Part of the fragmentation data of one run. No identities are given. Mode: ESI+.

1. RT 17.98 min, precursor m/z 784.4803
441.303 (41), 467.116 (39), 503.242 (41), 504.370 (42), 575.528 (41), 600.547 (43), 615.258 (37), 660.366 (56), 700.897 (40), 719.486 (40), 738.623 (39), 740.629 (35), 741.285 (36), 743.211 (35), 745.790 (56), 751.468 (43), 755.103 (70), 757.809 (63), 759.147 (65), 759.919 (46), 760.851 (70), 762.966 (46), 764.157 (36), 766.261 (100), 766.512 (36), 770.819 (53), 773.711 (61), 781.553 (44)

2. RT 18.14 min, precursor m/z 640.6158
196.095 (100), 197.100 (11), 214.084 (36), 215.035 (22), 314.076 (8), 345.290 (9), 375.053 (7), 427.256 (15), 527.228 (36), 540.630 (8), 542.342 (8), 542.557 (24), 569.961 (7), 579.917 (7), 581.429 (9), 593.656 (32), 594.664 (18), 595.334 (12), 595.572 (8), 609.555 (7), 612.247 (25), 613.283 (11), 613.677 (13), 621.143 (8), 621.329 (10), 623.633 (8), 626.610 (9), 629.686 (8)

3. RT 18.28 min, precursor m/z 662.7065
217.986 (4), 336.130 (37), 337.299 (5), 449.216 (19), 450.251 (6), 495.235 (11), 496.240 (10), 549.263 (77), 550.307 (27), 550.674 (9), 551.231 (54), 552.242 (20), 561.702 (6), 564.730 (7), 597.836 (5), 607.308 (100), 608.312 (26), 615.557 (5), 636.345 (4), 637.715 (4), 643.739 (6), 647.345 (17)

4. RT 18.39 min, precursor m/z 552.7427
359.905 (10), 361.881 (100), 362.882 (10), 455.191 (15), 471.685 (11), 472.430 (5), 472.876 (7), 473.225 (9), 476.102 (5), 489.076 (5), 490.161 (11), 490.896 (11), 491.225 (9), 491.801 (18), 492.034 (14), 492.312 (9), 492.464 (7), 492.807 (19), 493.030 (4), 493.440 (5), 494.182 (8), 496.195 (4), 522.603 (9), 522.932 (6), 523.196 (10), 523.517 (12), 523.822 (7), 552.736 (21)

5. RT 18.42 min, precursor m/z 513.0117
435.241 (43), 455.287 (67), 471.706 (54), 472.509 (40), 473.164 (47), 474.357 (35), 475.109 (45), 484.226 (39), 484.712 (68), 485.350 (51), 485.737 (54), 486.218 (53), 487.276 (51), 487.866 (42), 491.038 (70), 491.858 (92), 492.291 (39), 493.042 (100), 493.660 (96), 494.982 (46), 496.557 (46), 503.268 (46), 503.592 (54), 504.240 (39), 504.706 (83), 505.202 (60), 506.885 (37), 507.693 (65)

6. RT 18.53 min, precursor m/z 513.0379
392.047 (43), 422.796 (43), 437.095 (75), 455.295 (100), 471.726 (43), 474.136 (48), 476.152 (42), 476.720 (41), 483.809 (41), 486.021 (73), 486.237 (67), 486.497 (43), 486.855 (49), 487.107 (50), 487.501 (49), 489.165 (54), 491.026 (64), 491.511 (76), 492.308 (62), 493.086 (82), 495.014 (94), 495.388 (58), 496.540 (42), 499.717 (45), 504.950 (61), 505.479 (52), 505.750 (57), 506.529 (50)

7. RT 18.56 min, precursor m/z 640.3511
196.136 (100), 197.123 (11), 214.103 (29), 215.051 (15), 427.204 (18), 428.242 (8), 445.215 (12), 527.179 (36), 527.464 (8), 528.232 (8), 540.538 (19), 542.625 (23), 549.622 (8), 561.893 (8), 568.445 (9), 592.740 (15), 593.714 (69), 594.252 (10), 594.737 (33), 595.297 (8), 595.796 (10), 600.981 (10), 601.990 (12), 609.233 (10), 612.395 (18), 612.886 (9), 618.378 (8), 631.656 (9)

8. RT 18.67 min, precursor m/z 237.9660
118.051 (5), 191.103 (6), 194.881 (5), 206.040 (100), 207.018 (9), 207.938 (13), 213.890 (4), 217.922 (39), 218.866 (4), 235.083 (6), 235.922 (28)

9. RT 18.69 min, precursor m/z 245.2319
120.149 (7), 171.144 (5), 172.955 (100), 174.021 (9), 174.807 (5), 184.065 (9), 198.988 (5), 200.942 (5), 203.961 (5), 213.866 (4), 226.007 (7), 228.958 (12)

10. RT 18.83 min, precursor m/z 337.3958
115.071 (4), 143.046 (33), 189.040 (84), 190.050 (4), 205.099 (100), 206.087 (12), 221.069 (10), 231.076 (21), 249.010 (34), 250.042 (7), 252.777 (5), 266.050 (7), 267.085 (85), 268.065 (16), 275.839 (7), 292.881 (5), 293.815 (24), 310.769 (6)

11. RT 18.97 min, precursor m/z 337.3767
115.069 (5), 143.086 (21), 189.025 (78), 190.029 (16), 205.074 (100), 206.084 (17), 221.057 (17), 231.059 (24), 232.024 (8), 249.000 (35), 267.054 (94), 268.040 (16), 278.927 (6), 292.837 (5), 293.818 (20), 308.821 (5)

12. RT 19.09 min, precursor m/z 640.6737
196.126 (100), 197.150 (15), 214.075 (48), 256.272 (5), 296.178 (5), 313.772 (5), 400.060 (5), 427.252 (35), 429.446 (11), 498.991 (8), 499.279 (6), 527.231 (28), 528.176 (5), 529.195 (7), 570.956 (8), 574.741 (6), 575.027 (11), 585.647 (5), 592.681 (12), 593.612 (5), 594.180 (5), 601.209 (13), 613.270 (8), 613.489 (9), 614.119 (13), 616.522 (9), 618.272 (13), 630.647 (6)

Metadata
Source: Fungi
MS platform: amaZon X
Preparation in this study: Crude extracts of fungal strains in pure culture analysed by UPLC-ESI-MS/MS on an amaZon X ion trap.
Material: crude extract of pure fungal culture
Setting: root endosphere isolate
Method: UPLC-ESI-MS/MS, amaZon X
Study: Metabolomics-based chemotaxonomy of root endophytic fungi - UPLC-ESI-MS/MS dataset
